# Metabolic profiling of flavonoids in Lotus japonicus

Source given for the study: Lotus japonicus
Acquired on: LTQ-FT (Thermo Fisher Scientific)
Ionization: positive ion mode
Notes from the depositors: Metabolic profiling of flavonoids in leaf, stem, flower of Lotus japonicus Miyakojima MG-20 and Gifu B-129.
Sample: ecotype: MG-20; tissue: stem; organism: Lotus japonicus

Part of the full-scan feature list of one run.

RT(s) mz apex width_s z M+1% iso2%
750 249.206 4.6e4 42 - - -
755 1140.656 8.7e4 284 - - -
755 376.038 8.2e4 103 - - -
759 839.408 1.6e5 31 1 46 12
763 380.032 3.2e4 232 - - -
769 483.066 3.8e4 54 - - -
785 1146.755 5.4e4 70 1 68 26
800 1139.653 1.3e5 332 - - -
804 249.206 4.4e4 27 1 21 -
824 249.206 4.5e4 54 - - -
846 268.104 8.5e4 26 1 10 -
862 321.099 5.9e4 24 2 31 -
898 641.191 7.3e4 27 1 28 10
898 266.233 2.9e4 39 1 24 -
902 321.099 6.2e4 27 2 26 -
933 271.188 3.1e4 60 - - -
954 266.232 3.0e4 16 - - -
971 1146.755 4.4e4 256 - - -
977 249.206 4.9e4 67 - - -
981 1147.758 3.1e4 179 1 42 -
1016 249.206 4.7e4 16 - - -
1036 271.188 3.3e4 86 - - -
1036 266.233 3.3e4 20 - - -
1044 249.206 4.9e4 28 - - -
1053 266.233 3.3e4 20 - - -
1064 311.074 5.0e4 15 1 18 -
1075 289.092 7.8e4 26 1 16 -
1079 599.159 1.0e5 30 1 32 -
1079 311.074 5.7e4 19 - - -
1083 249.206 4.4e4 15 - - -
1098 249.206 4.7e4 45 - - -
1103 266.233 3.3e4 57 - - -
1110 439.193 3.7e4 23 - - -
1110 444.148 3.5e4 27 - - -
1128 541.201 6.5e4 29 - - -
1132 277.139 1.7e5 32 1 9 -
1132 282.095 1.4e5 29 1 12 -
1132 538.192 1.0e5 18 2 38 -
1132 298.069 4.8e4 29 - - -
1132 561.832 3.6e4 410 - - -
1136 408.639 5.0e4 25 - - -
1143 376.038 9.1e4 367 1 18 17
1146 266.233 3.1e4 54 - - -
1150 271.188 3.3e4 71 - - -
1161 283.097 3.4e4 14 - - -
1165 380.032 3.2e4 150 - - -
1168 546.179 1.0e5 21 2 46 -
1172 538.192 7.0e5 25 2 48 -
1172 282.095 5.8e5 29 1 11 -
1172 277.139 5.0e5 21 1 12 -
1172 260.113 3.0e5 18 1 12 -
1172 541.201 2.8e5 29 1 24 -
1172 519.219 1.2e5 25 1 20 -
1172 408.639 1.2e5 36 2 31 -
1172 538.183 9.4e4 25 2 46 -
1172 422.166 7.7e4 21 - - -
1172 530.204 6.9e4 25 2 59 -
1172 269.096 5.8e4 18 - - -
1172 541.191 3.8e4 25 - - -
1176 298.069 1.3e5 29 1 15 -
1176 416.626 8.5e4 29 - - -
1176 400.651 4.6e4 25 2 45 -
1176 545.674 2.9e4 21 - - -
1213 249.206 4.5e4 31 - - -
1217 266.233 3.2e4 86 - - -
1256 249.206 5.0e4 47 - - -
1264 271.188 4.4e4 93 - - -
1276 480.171 3.0e4 19 - - -
1280 485.127 3.1e4 19 - - -
1283 271.188 4.3e4 15 - - -
1287 266.233 3.2e4 15 - - -
1307 271.188 4.4e4 28 1 16 -
1311 266.233 3.6e4 40 - - -
1323 249.206 4.8e4 63 1 18 -
1331 1222.786 6.7e4 20 1 65 24
1331 370.295 4.6e4 16 - - -
1346 411.659 4.0e4 26 - - -
1354 300.084 5.6e4 18 - - -
1354 611.288 3.2e4 33 - - -
1357 542.224 4.8e5 22 2 47 -
1357 284.111 3.8e5 22 1 10 -
1357 279.155 1.7e5 22 1 12 -
1357 545.232 1.5e5 18 1 27 -
1357 672.785 1.5e5 22 2 64 -
1357 523.250 1.4e5 18 1 24 -
1357 542.214 6.5e4 22 2 57 -
1357 419.649 5.4e4 25 2 28 -
1357 576.162 4.5e4 22 - - -
1357 325.137 3.7e4 18 - - -
1357 271.112 3.4e4 22 - - -
1361 411.663 1.4e5 18 2 42 -
1361 550.210 1.2e5 18 2 49 -
1361 1124.640 9.8e4 570 - - -
1361 534.235 7.9e4 22 2 42 -
1364 304.641 3.4e4 41 2 23 -
1368 383.095 9.9e4 15 - - -
1368 378.140 4.8e4 15 - - -
1368 441.208 3.0e4 19 - - -
1379 474.174 1.1e5 18 1 25 -
1390 249.206 5.0e4 94 - - -
